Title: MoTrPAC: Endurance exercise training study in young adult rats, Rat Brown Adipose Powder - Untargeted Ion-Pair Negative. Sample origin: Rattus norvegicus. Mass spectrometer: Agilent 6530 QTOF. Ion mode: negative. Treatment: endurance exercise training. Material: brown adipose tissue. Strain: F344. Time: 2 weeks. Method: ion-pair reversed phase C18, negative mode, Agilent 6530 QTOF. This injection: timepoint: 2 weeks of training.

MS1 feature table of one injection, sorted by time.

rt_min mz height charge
7.88 1163.082 4.1e3 1
7.88 1185.059 4.0e3 -
7.88 861.026 3.8e3 -
7.88 509.017 3.8e3 -
7.88 302.004 3.3e3 -
7.88 523.950 3.0e3 -
7.88 268.917 2.7e3 -
7.88 443.942 2.1e3 -
7.88 511.991 2.0e3 -
7.90 427.014 9.8e3 1
7.90 423.971 9.5e3 1
7.90 386.024 9.0e3 -
7.90 1009.048 6.5e3 1
7.90 438.970 5.4e3 -
7.90 748.008 5.1e3 1
7.90 481.017 4.5e3 -
7.90 449.058 4.3e3 1
7.90 685.016 4.2e3 1
7.90 691.028 4.1e3 1
7.90 505.976 4.1e3 -
7.90 767.023 3.9e3 -
7.90 769.991 3.7e3 -
7.90 1031.029 3.7e3 1
7.90 280.023 3.4e3 -
7.90 789.005 3.1e3 -
7.90 524.983 3.0e3 -
7.90 211.002 2.9e3 -
7.90 706.994 2.7e3 1
7.90 508.950 2.5e3 -
7.90 527.964 2.4e3 -
7.90 504.940 2.3e3 -
7.90 745.033 2.2e3 -
7.90 986.137 2.0e3 -
7.91 429.989 9.8e3 -
7.91 486.967 6.4e3 1
7.91 441.946 4.5e3 -
7.91 1100.043 3.9e3 1
7.91 1094.022 3.3e3 1
7.91 832.984 3.1e3 1
7.91 442.985 3.1e3 -
7.91 1113.042 2.4e3 -
7.91 571.945 2.1e3 -
7.91 768.972 2.1e3 -
7.93 492.984 8.6e3 1
8.00 214.166 4.7e3 1
8.00 1019.050 3.1e3 -
8.00 143.982 2.3e3 -
8.00 1056.041 2.3e3 -
8.01 1065.042 7.0e3 -
8.01 979.946 7.0e3 1
8.01 446.933 6.6e3 -
8.01 1034.062 4.0e3 1
8.01 434.041 4.0e3 1
8.01 780.120 3.2e3 -
8.01 1087.020 3.1e3 -
8.01 801.990 3.0e3 -
8.01 450.994 2.7e3 -
8.01 376.093 2.3e3 -
8.01 817.989 2.2e3 -
8.03 1117.040 1.1e4 1
8.03 1043.061 9.7e3 1
8.03 817.000 8.4e3 -
8.03 1102.031 8.0e3 1
8.03 368.996 7.9e3 1
8.03 444.982 5.9e3 -
8.03 810.983 5.4e3 -
8.03 459.988 4.8e3 -
8.03 59.010 4.1e3 -
8.03 1082.061 3.4e3 -
8.03 447.950 3.1e3 -
8.03 516.998 3.0e3 -
8.03 902.556 3.0e3 -
8.03 1073.588 2.7e3 -
8.03 1133.038 2.3e3 -
8.03 1049.072 2.3e3 1
8.03 795.973 2.3e3 -
8.03 782.064 2.2e3 -
8.05 384.005 1.0e4 1
8.05 1110.070 9.4e3 -
8.05 1111.058 5.4e3 -
8.05 1132.050 5.1e3 -
8.05 462.962 4.2e3 -
8.05 370.043 3.7e3 -
8.05 234.960 3.4e3 -
8.05 466.004 2.9e3 -
8.05 754.008 2.7e3 -
8.05 1065.576 2.7e3 2
8.05 1084.068 2.6e3 2
8.05 718.059 2.5e3 -
8.05 433.032 2.4e3 -
8.05 306.055 2.3e3 -
8.05 1112.048 2.2e3 -
8.06 832.009 6.3e3 -
8.06 461.944 5.3e3 -
8.06 78.954 3.1e3 -
8.06 983.924 3.0e3 -
8.06 825.993 2.8e3 -
8.11 141.017 4.1e3 -
8.11 510.977 2.0e3 -
8.13 381.009 3.6e3 -
8.13 234.976 3.1e3 -
8.13 766.160 2.4e3 -
8.15 214.181 4.9e3 -
8.15 222.952 3.1e3 -
8.15 532.007 2.4e3 -
8.16 217.003 7.4e3 -
8.16 124.984 2.2e3 -
8.20 161.914 4.0e3 -
8.21 219.978 4.7e3 -
8.21 243.900 2.5e3 -
8.23 59.015 3.7e3 -
8.25 225.927 5.2e3 -
8.25 306.051 3.4e3 -
8.30 301.980 2.6e3 1
8.30 463.011 2.1e3 -
8.33 134.047 2.7e3 -
8.35 116.928 2.5e3 -
8.36 434.072 5.3e3 1
8.36 358.198 2.3e3 -
8.40 354.135 5.2e3 1
8.43 299.006 4.3e3 -
8.43 420.042 3.5e3 -
8.43 611.145 2.3e3 -
8.45 143.992 3.4e3 -
8.46 321.050 3.4e3 -
8.46 273.998 2.0e3 -
8.50 682.127 8.8e3 1
8.50 513.036 6.2e3 1
8.50 1027.175 5.3e3 -
8.50 509.995 5.1e3 -
8.50 680.112 5.0e3 -
8.50 668.113 4.4e3 1
8.50 529.002 3.1e3 -
8.50 360.073 2.8e3 -
8.50 453.016 2.6e3 -
8.50 812.036 2.6e3 -
8.51 707.136 6.0e3 -
8.51 461.996 4.5e3 -
8.51 737.083 4.4e3 -
8.51 731.077 4.2e3 -
8.51 507.020 4.0e3 -
8.51 1081.137 3.3e3 2
8.51 464.973 2.8e3 -
8.51 628.090 2.7e3 -
8.51 749.039 2.4e3 -
8.51 1074.158 2.1e3 -
8.53 361.075 9.7e3 -
8.53 1055.200 9.7e3 -
8.53 78.960 8.3e3 -
8.53 1062.667 8.1e3 1
8.53 59.960 7.9e3 -
8.53 791.088 7.3e3 1
8.53 1073.155 5.1e3 2
8.53 1096.102 5.1e3 1
8.53 96.970 4.3e3 -
8.53 888.632 3.8e3 2
8.53 63.455 3.7e3 -
8.53 59.881 3.7e3 -
8.53 59.907 3.7e3 -
8.53 885.624 3.6e3 -
8.53 670.094 3.5e3 -
8.53 62.333 3.4e3 -
8.53 896.616 3.4e3 2
8.53 1070.650 3.4e3 2
8.53 61.617 3.2e3 -
8.53 59.801 3.2e3 -
8.53 91.795 3.2e3 -
8.53 80.565 3.1e3 -
8.53 61.062 3.1e3 -
8.53 60.117 3.0e3 -
8.53 61.169 2.8e3 -
8.53 80.507 2.6e3 -
8.53 62.227 2.6e3 -
8.53 795.064 2.5e3 -
8.53 62.282 2.4e3 -
8.53 61.856 2.4e3 -
8.53 61.776 2.4e3 -
8.53 1054.199 2.3e3 -
8.53 80.625 2.2e3 -
8.53 63.294 2.2e3 -
8.53 65.234 2.1e3 -
8.53 134.048 2.0e3 -
8.53 62.175 2.0e3 -
8.55 459.196 5.7e3 1
8.55 443.987 4.7e3 -
8.55 1059.158 4.7e3 2
8.55 211.001 4.5e3 -
8.55 61.697 4.3e3 -
8.55 1140.106 3.9e3 1
8.55 316.074 3.6e3 -
8.55 1160.139 3.4e3 1
8.55 663.134 3.4e3 -
8.55 146.084 3.3e3 -
8.55 60.038 3.2e3 -
8.55 672.126 3.0e3 -
8.55 61.222 2.8e3 -
8.55 63.374 2.7e3 -
8.55 88.041 2.6e3 -
8.55 463.995 2.6e3 -
8.55 274.023 2.3e3 -
8.55 60.065 2.3e3 -
8.55 91.889 2.1e3 -
8.55 956.192 2.1e3 -
8.55 499.989 2.0e3 -
8.56 300.106 9.3e3 1
8.56 793.045 7.4e3 -
8.56 1070.149 5.5e3 1
8.56 666.107 3.1e3 -
8.56 899.623 2.7e3 2
8.56 376.093 2.5e3 -
8.56 1077.181 2.4e3 -
8.56 950.177 2.1e3 -
8.56 382.110 2.1e3 -
8.58 794.059 9.0e3 1
8.58 504.045 8.4e3 -
8.58 368.038 7.2e3 1
8.58 325.108 6.8e3 -
8.58 450.041 5.3e3 -
8.58 813.073 4.7e3 -
8.58 815.027 3.7e3 -
8.58 1086.150 3.6e3 1
8.58 1100.118 3.5e3 1
8.58 375.132 2.4e3 -
8.58 1118.083 2.2e3 -
8.58 316.035 2.0e3 -
8.60 438.128 7.1e3 -
8.60 510.062 6.8e3 1
8.60 1169.121 4.7e3 1
8.60 1163.104 4.1e3 1
8.60 722.194 3.9e3 1
8.60 816.044 3.7e3 -
8.60 526.028 3.7e3 -
8.60 1162.089 2.4e3 -
8.61 879.040 3.5e3 1
8.61 532.044 2.6e3 -
8.61 535.020 2.3e3 -
8.63 656.176 8.7e3 1
8.63 130.945 4.7e3 -
8.63 885.057 4.4e3 1
8.63 411.042 3.7e3 -
8.63 678.159 2.2e3 -
8.63 594.973 2.2e3 -
8.63 531.979 2.0e3 -
8.63 970.034 2.0e3 -
8.65 516.012 9.0e3 1
8.65 394.091 6.6e3 1
8.65 546.065 4.5e3 -
8.65 1011.312 3.0e3 1
8.66 600.989 3.7e3 1
8.66 299.007 3.5e3 1
8.68 855.226 4.0e3 1
8.71 685.966 2.6e3 -
8.73 222.953 2.5e3 -
8.73 679.950 2.0e3 -
8.75 161.914 4.5e3 -
8.75 869.215 3.9e3 1
8.75 381.009 2.9e3 -
8.75 383.984 2.0e3 -
8.78 219.978 4.4e3 -
8.78 330.062 2.8e3 -
8.81 217.003 6.3e3 -
8.81 326.193 2.3e3 -
8.83 254.982 2.0e3 -
8.84 390.134 4.6e3 1
8.86 124.984 3.9e3 -
8.88 280.159 2.8e3 -
8.89 141.018 3.4e3 -
8.89 444.122 2.8e3 1
8.93 225.927 4.1e3 -
8.94 115.921 2.6e3 -
8.96 245.035 2.9e3 -
8.98 328.045 1.0e4 -
8.98 413.024 2.4e3 -
8.98 675.107 2.0e3 -
8.99 582.191 5.5e3 1
8.99 955.971 4.6e3 -
8.99 143.991 3.7e3 -
9.01 1002.171 2.4e3 1
9.01 962.182 2.1e3 -
9.03 940.198 5.2e3 1
9.03 671.077 3.3e3 1
9.03 1090.753 2.5e3 2
9.03 844.359 2.4e3 1
9.03 657.107 2.4e3 1
9.04 731.101 2.4e3 1
9.04 733.052 2.2e3 -
9.04 939.205 2.2e3 2
9.04 306.076 2.1e3 -
9.04 961.202 2.0e3 -
9.06 482.101 2.4e3 -
9.08 667.064 5.5e3 1
9.08 978.977 3.9e3 -
9.09 960.208 4.0e3 -
9.09 305.069 3.4e3 -
9.11 395.088 8.6e3 -
9.11 1166.273 6.7e3 1
9.11 773.198 3.4e3 1
9.11 740.086 3.3e3 -
9.11 1007.240 3.3e3 1
9.11 756.053 2.2e3 -
9.11 677.090 2.2e3 1
9.13 576.106 5.4e3 -
9.13 1188.255 4.8e3 1
9.13 734.067 2.8e3 -
9.14 117.019 7.0e3 -
9.14 485.102 5.8e3 -
9.14 201.997 2.8e3 -
9.14 625.162 2.8e3 -
9.14 223.978 2.4e3 -
9.14 221.005 2.3e3 -
9.16 1038.021 4.5e3 -
9.18 350.037 5.6e3 -
9.18 338.067 4.3e3 -
9.18 218.968 2.2e3 -
9.19 1149.211 2.8e3 -
9.19 979.161 2.6e3 -
9.19 1044.200 2.2e3 -
9.19 250.022 2.1e3 -
9.21 883.112 2.1e3 -
9.23 923.102 6.8e3 1
9.23 341.085 6.4e3 -
9.23 536.069 5.6e3 1
9.23 1194.865 5.3e3 3
9.23 1150.690 4.8e3 1
9.23 1045.167 4.4e3 2
9.23 730.077 3.4e3 -
9.23 939.649 3.3e3 2
9.23 1185.238 3.2e3 1
9.23 1151.188 3.0e3 -
9.23 1124.519 2.9e3 3
9.23 304.061 2.7e3 -
9.23 1178.664 2.4e3 1
9.23 974.204 2.2e3 -
9.23 387.973 2.2e3 -
9.23 200.947 2.1e3 -
9.23 271.985 2.1e3 -
9.23 158.926 2.0e3 -
9.24 403.054 1.0e4 1
9.24 854.128 7.2e3 1
9.24 564.064 5.4e3 -
9.24 519.041 5.3e3 -
9.24 629.135 5.2e3 1
9.24 308.004 3.0e3 -
9.24 1134.138 2.5e3 -
9.26 1092.120 7.5e3 1
9.26 1181.672 7.4e3 1
9.26 399.047 7.3e3 -
9.26 523.013 5.1e3 -
9.26 1076.656 5.1e3 -
9.26 1182.175 5.0e3 1
9.26 970.635 4.3e3 2
9.26 120.981 4.1e3 -
9.26 1058.149 3.6e3 1
9.26 854.630 3.2e3 -
9.26 1073.153 2.3e3 -
9.28 557.092 7.8e3 1
9.28 881.085 6.5e3 1
9.28 311.977 5.9e3 -
9.28 670.049 4.6e3 1
9.28 768.127 4.3e3 1
9.28 1192.662 3.5e3 1
9.28 198.918 3.4e3 -
9.28 1114.105 3.3e3 1
9.28 309.955 3.3e3 -
9.28 903.068 3.1e3 -
9.28 181.948 2.9e3 -
9.28 1087.147 2.6e3 -
9.28 981.628 2.1e3 2
9.28 734.049 2.1e3 -
9.28 329.989 2.0e3 -
9.29 676.064 9.8e3 1
9.29 1120.117 5.0e3 1
9.29 163.937 4.7e3 -
9.29 295.006 4.5e3 -
9.29 909.082 3.6e3 -
9.29 232.011 3.4e3 -
9.29 506.042 2.1e3 -
9.31 1057.193 1.1e4 -
9.31 404.150 5.2e3 -
9.31 528.024 4.0e3 -
9.31 761.040 2.6e3 -
9.33 1048.123 6.1e3 -
9.33 635.123 5.2e3 -
9.33 1026.142 5.0e3 1
9.33 1079.173 3.7e3 1
9.33 322.044 3.5e3 -
9.34 837.087 9.0e3 1
9.34 698.117 8.0e3 1
9.34 820.049 6.6e3 -
9.34 1009.102 5.5e3 1
9.34 626.052 5.4e3 1
9.34 987.119 4.3e3 -
9.34 689.048 3.9e3 -
9.34 1031.084 3.7e3 -
9.34 859.072 2.8e3 -
9.34 1070.104 2.1e3 -
9.36 622.069 6.6e3 1
9.36 1170.125 6.6e3 1
9.36 672.008 5.3e3 -
9.36 1179.194 4.0e3 -
